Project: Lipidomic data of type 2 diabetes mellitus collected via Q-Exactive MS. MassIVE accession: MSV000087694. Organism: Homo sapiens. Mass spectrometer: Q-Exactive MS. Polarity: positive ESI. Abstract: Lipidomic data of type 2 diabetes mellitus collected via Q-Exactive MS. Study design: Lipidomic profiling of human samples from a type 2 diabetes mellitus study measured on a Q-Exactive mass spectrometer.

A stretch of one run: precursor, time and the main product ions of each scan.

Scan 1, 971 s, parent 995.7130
strong (>30%): 184.073
medium (5-30%): 801.683 86.097 125.000
weak (<5%): 802.687

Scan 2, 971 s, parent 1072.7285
strong (>30%): 184.073 878.699
medium (5-30%): 86.097 125.000 879.701

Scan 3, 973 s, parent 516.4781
strong (>30%): 338.378 516.477
medium (5-30%): 366.408 339.382 92.022 57.071 269.248 71.086
weak (<5%): 58.066 270.280

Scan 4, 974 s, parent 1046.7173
strong (>30%): 184.073 852.683
medium (5-30%): 86.097 125.000 853.687

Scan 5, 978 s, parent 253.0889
strong (>30%): 59.061 116.968 108.927 195.036 168.984
medium (5-30%): 132.963 126.937
weak (<5%): 211.031 193.003

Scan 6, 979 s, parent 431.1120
strong (>30%): 116.968 195.036 237.083
medium (5-30%): 134.979 92.022
weak (<5%): 152.989

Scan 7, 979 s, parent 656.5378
strong (>30%): 376.261 334.251
medium (5-30%): 60.045 316.240 377.265 280.263 95.086 57.071
weak (<5%): 71.086 81.070

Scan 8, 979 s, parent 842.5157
strong (>30%): 184.073 195.036 116.968
medium (5-30%): 86.097 125.000 185.077
weak (<5%): 60.082 606.692

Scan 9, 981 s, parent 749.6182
strong (>30%): 60.082 59.061
medium (5-30%): 672.532 392.256
weak (<5%): 118.050 184.073 673.538 86.024 95.086

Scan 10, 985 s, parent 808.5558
strong (>30%): 195.036 116.968 614.527
medium (5-30%): 316.240 334.250 184.073
weak (<5%): 615.531 60.045 134.979

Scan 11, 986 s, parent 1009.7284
strong (>30%): 184.073
medium (5-30%): 815.699 86.097 125.000
weak (<5%): 816.702

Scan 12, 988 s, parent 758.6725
strong (>30%): 564.644 184.073
medium (5-30%): 565.647 86.097
weak (<5%): 125.000
